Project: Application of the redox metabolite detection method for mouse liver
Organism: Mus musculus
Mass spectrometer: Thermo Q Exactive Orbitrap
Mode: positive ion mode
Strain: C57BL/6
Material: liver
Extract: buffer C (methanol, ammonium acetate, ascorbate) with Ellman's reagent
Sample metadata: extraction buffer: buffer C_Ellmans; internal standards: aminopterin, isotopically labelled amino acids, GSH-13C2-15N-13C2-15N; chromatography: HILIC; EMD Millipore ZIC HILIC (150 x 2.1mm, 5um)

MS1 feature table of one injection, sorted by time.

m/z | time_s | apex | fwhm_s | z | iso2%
484.844 | 1165 | 5.2e4 | 50 | - | -
128.948 | 1165 | 4.5e4 | 47 | - | -
549.803 | 1165 | 3.9e4 | 39 | - | -
480.821 | 1165 | 2.9e4 | 29 | - | -
584.798 | 1166 | 5.6e4 | 38 | - | -
312.907 | 1166 | 3.7e4 | 50 | - | -
444.851 | 1166 | 3.3e4 | 44 | - | -
524.836 | 1168 | 4.0e4 | 41 | - | -
806.729 | 1169 | 2.7e4 | 12 | - | -
696.819 | 1171 | 4.5e4 | 36 | - | -
709.782 | 1171 | 3.9e4 | 26 | - | -
236.922 | 1171 | 3.7e4 | 42 | - | -
498.831 | 1172 | 4.7e4 | 36 | - | -
466.841 | 1174 | 4.8e4 | 38 | - | -
488.839 | 1174 | 2.8e4 | 30 | - | -
753.745 | 1174 | 2.8e4 | 12 | - | -
592.828 | 1175 | 1.7e5 | 35 | - | -
720.775 | 1175 | 1.5e5 | 33 | - | -
742.757 | 1175 | 8.9e4 | 29 | - | -
813.774 | 1175 | 5.9e4 | 23 | - | -
157.083 | 1175 | 5.4e4 | 44 | - | -
928.758 | 1175 | 4.8e4 | 32 | - | -
634.819 | 1175 | 4.8e4 | 32 | - | -
762.765 | 1175 | 4.5e4 | 24 | - | -
835.756 | 1175 | 4.2e4 | 29 | - | -
380.900 | 1175 | 4.0e4 | 33 | - | -
815.746 | 1175 | 3.8e4 | 32 | - | -
590.807 | 1175 | 3.2e4 | 42 | - | -
917.765 | 1175 | 3.1e4 | 26 | - | -
181.122 | 1175 | 2.7e4 | 145 | - | -
906.775 | 1177 | 5.9e4 | 32 | - | -
551.813 | 1177 | 5.5e4 | 35 | - | -
273.167 | 1177 | 5.0e4 | 53 | - | -
690.762 | 1177 | 4.7e4 | 33 | - | -
864.783 | 1177 | 3.7e4 | 26 | - | -
822.741 | 1177 | 2.8e4 | 30 | - | -
128.959 | 1178 | 6.3e4 | 35 | - | -
425.287 | 1178 | 6.2e4 | 44 | - | -
217.104 | 1178 | 4.9e4 | 48 | - | -
833.783 | 1178 | 4.6e4 | 33 | - | -
932.702 | 1178 | 4.6e4 | 38 | - | -
519.839 | 1178 | 4.1e4 | 30 | - | -
637.779 | 1178 | 3.6e4 | 30 | - | -
877.746 | 1178 | 3.4e4 | 29 | - | -
866.726 | 1178 | 3.3e4 | 38 | - | -
173.078 | 1178 | 3.1e4 | 35 | - | -
647.780 | 1178 | 3.0e4 | 12 | - | -
314.902 | 1180 | 2.4e5 | 39 | - | -
541.820 | 1180 | 1.2e5 | 30 | - | -
354.895 | 1180 | 9.9e4 | 39 | - | -
698.765 | 1180 | 9.3e4 | 36 | - | -
594.802 | 1180 | 6.9e4 | 29 | - | -
656.802 | 1180 | 6.2e4 | 32 | - | -
398.885 | 1180 | 6.2e4 | 42 | - | -
261.131 | 1180 | 3.3e4 | 48 | - | -
179.064 | 1180 | 3.1e4 | 60 | - | -
208.938 | 1181 | 2.9e5 | 44 | - | -
658.774 | 1181 | 2.6e5 | 36 | 1 | -
636.793 | 1181 | 1.9e5 | 36 | - | -
764.738 | 1181 | 1.3e5 | 30 | - | -
420.867 | 1181 | 1.3e5 | 41 | - | -
826.739 | 1181 | 1.1e5 | 33 | - | -
531.816 | 1181 | 6.3e4 | 32 | - | -
603.819 | 1181 | 5.5e4 | 27 | - | -
678.770 | 1181 | 5.0e4 | 33 | - | -
166.975 | 1181 | 4.8e4 | 35 | - | -
604.794 | 1181 | 4.8e4 | 33 | - | -
561.828 | 1181 | 4.7e4 | 23 | - | -
687.801 | 1181 | 4.3e4 | 26 | - | -
848.718 | 1181 | 3.8e4 | 36 | - | -
837.725 | 1181 | 3.6e4 | 30 | - | -
888.737 | 1181 | 3.1e4 | 27 | - | -
602.784 | 1181 | 2.7e4 | 32 | - | -
592.802 | 1183 | 1.9e5 | 38 | - | -
698.792 | 1183 | 1.4e5 | 33 | - | -
296.918 | 1183 | 1.2e5 | 44 | - | -
676.810 | 1183 | 1.1e5 | 35 | - | -
738.811 | 1183 | 7.5e4 | 30 | - | -
718.802 | 1183 | 6.7e4 | 29 | - | -
802.783 | 1183 | 6.3e4 | 18 | - | -
711.755 | 1183 | 5.0e4 | 26 | - | -
550.837 | 1183 | 4.4e4 | 29 | - | -
950.737 | 1183 | 3.7e4 | 15 | - | -
626.789 | 1183 | 3.3e4 | 33 | - | -
784.742 | 1183 | 2.9e4 | 17 | - | -
318.900 | 1184 | 2.7e5 | 42 | - | -
614.810 | 1184 | 1.7e5 | 36 | - | -
654.829 | 1184 | 1.0e5 | 35 | - | -
212.033 | 1184 | 8.1e4 | 29 | - | -
499.828 | 1184 | 6.7e4 | 24 | - | -
581.838 | 1184 | 6.0e4 | 32 | - | -
632.847 | 1184 | 6.0e4 | 35 | - | -
623.828 | 1184 | 5.2e4 | 26 | - | -
791.792 | 1184 | 5.1e4 | 23 | - | -
886.765 | 1184 | 4.2e4 | 23 | - | -
612.837 | 1184 | 3.9e4 | 26 | - | -
769.810 | 1184 | 3.5e4 | 26 | - | -
643.838 | 1184 | 3.0e4 | 32 | - | -
435.855 | 1184 | 3.0e4 | 33 | - | -
424.864 | 1186 | 2.6e5 | 42 | - | -
252.928 | 1186 | 1.6e5 | 44 | - | -
782.774 | 1186 | 1.2e5 | 33 | - | -
822.793 | 1186 | 7.4e4 | 23 | - | -
760.792 | 1186 | 7.2e4 | 32 | - | -
844.774 | 1186 | 7.1e4 | 30 | - | -
583.810 | 1186 | 6.0e4 | 23 | - | -
771.783 | 1186 | 5.8e4 | 30 | - | -
665.820 | 1186 | 5.2e4 | 32 | - | -
749.802 | 1186 | 5.1e4 | 24 | - | -
751.773 | 1186 | 5.1e4 | 26 | - | -
716.828 | 1186 | 5.1e4 | 32 | - | -
526.883 | 1186 | 4.5e4 | 36 | - | -
780.801 | 1186 | 4.4e4 | 20 | - | -
740.785 | 1186 | 4.4e4 | 35 | - | -
793.764 | 1186 | 4.0e4 | 27 | - | -
855.765 | 1186 | 3.7e4 | 29 | - | -
866.756 | 1186 | 3.1e4 | 18 | - | -
700.764 | 1186 | 3.1e4 | 30 | - | -
539.846 | 1186 | 3.1e4 | 32 | - | -
202.069 | 1187 | 3.1e5 | 6 | - | -
184.073 | 1187 | 2.9e5 | 6 | - | -
104.107 | 1187 | 2.7e5 | 8 | - | -
234.077 | 1187 | 2.6e5 | 48 | - | -
162.112 | 1187 | 2.2e5 | 6 | - | -
204.123 | 1187 | 1.9e5 | 6 | - | -
327.116 | 1187 | 1.8e5 | 9 | - | -
358.892 | 1187 | 1.4e5 | 42 | - | -
203.053 | 1187 | 9.8e4 | 6 | - | -
258.110 | 1187 | 9.1e4 | 9 | - | -
173.092 | 1187 | 8.3e4 | 9 | - | -
128.950 | 1187 | 6.6e4 | 38 | - | -
208.118 | 1187 | 6.1e4 | 14 | - | -
729.793 | 1187 | 4.7e4 | 32 | - | -
910.720 | 1187 | 3.8e4 | 27 | - | -
645.810 | 1187 | 3.8e4 | 36 | - | -
897.756 | 1187 | 3.7e4 | 23 | - | -
122.096 | 1187 | 2.9e4 | 36 | - | -
114.066 | 1187 | 2.8e4 | 15 | - | -
572.805 | 1187 | 2.6e4 | 21 | - | -
530.829 | 1189 | 1.8e5 | 36 | - | -
804.758 | 1189 | 1.0e5 | 32 | - | -
486.864 | 1189 | 8.4e4 | 42 | - | -
605.792 | 1189 | 8.2e4 | 33 | - | -
667.793 | 1189 | 5.3e4 | 32 | - | -
824.765 | 1189 | 4.4e4 | 26 | - | -
875.774 | 1189 | 4.2e4 | 30 | - | -
548.865 | 1189 | 4.0e4 | 36 | - | -
215.125 | 1189 | 3.6e4 | 42 | - | -
402.882 | 1190 | 2.0e5 | 41 | - | -
508.846 | 1190 | 1.5e5 | 38 | - | -
570.847 | 1190 | 1.0e5 | 41 | - | -
464.882 | 1190 | 7.9e4 | 39 | - | -
707.810 | 1190 | 5.4e4 | 29 | - | -
870.702 | 1190 | 5.1e4 | 36 | - | -
128.958 | 1190 | 5.0e4 | 35 | - | -
954.682 | 1190 | 5.0e4 | 32 | - | -
447.849 | 1190 | 3.6e4 | 41 | - | -
912.693 | 1190 | 2.8e4 | 23 | - | -
332.331 | 1190 | 2.8e4 | 60 | - | -
625.787 | 1193 | 6.5e4 | 35 | - | -
84.911 | 1195 | 5.8e4 | 38 | - | -
150.027 | 1196 | 2.8e4 | 23 | - | -
674.748 | 1199 | 7.6e4 | 12 | - | -
608.777 | 1199 | 5.4e4 | 11 | - | -
630.783 | 1199 | 4.3e4 | 9 | - | -
502.838 | 1199 | 3.5e4 | 6 | - | -
736.747 | 1199 | 3.3e4 | 6 | - | -
608.802 | 1199 | 3.1e4 | 9 | - | -
714.766 | 1199 | 3.1e4 | 9 | - | -
183.102 | 1199 | 2.9e4 | 44 | - | -
820.728 | 1199 | 2.7e4 | 8 | - | -
396.848 | 1201 | 2.4e5 | 9 | - | -
462.820 | 1201 | 1.5e5 | 11 | - | -
568.784 | 1201 | 1.1e5 | 12 | - | -
502.813 | 1201 | 1.1e5 | 11 | - | -
440.838 | 1201 | 4.6e4 | 11 | - | -
524.820 | 1201 | 3.9e4 | 9 | - | -
692.783 | 1201 | 2.9e4 | 6 | - | -
228.007 | 1201 | 2.7e4 | 21 | - | -
356.856 | 1202 | 2.6e5 | 11 | - | -
334.874 | 1202 | 9.4e4 | 9 | - | -
418.856 | 1202 | 5.9e4 | 11 | - | -
330.876 | 1202 | 5.1e4 | 11 | - | -
268.902 | 1202 | 4.5e4 | 11 | - | -
436.841 | 1202 | 4.2e4 | 8 | - | -
252.890 | 1202 | 4.1e4 | 11 | - | -
690.722 | 1202 | 4.1e4 | 6 | - | -
390.831 | 1202 | 4.0e4 | 6 | - | -
292.882 | 1202 | 3.2e4 | 9 | - | -
412.822 | 1204 | 1.4e5 | 11 | - | -
478.794 | 1204 | 1.1e5 | 9 | - | -
584.758 | 1204 | 8.2e4 | 8 | - | -
224.912 | 1204 | 8.0e4 | 11 | - | -
518.786 | 1204 | 7.5e4 | 9 | - | -
600.732 | 1204 | 5.9e4 | 8 | - | -
324.859 | 1204 | 3.5e4 | 9 | - | -
624.749 | 1204 | 3.4e4 | 8 | - | -
722.670 | 1204 | 2.9e4 | 8 | - | -
223.064 | 1204 | 2.8e4 | 308 | - | -
302.902 | 1204 | 2.7e4 | 11 | - | -
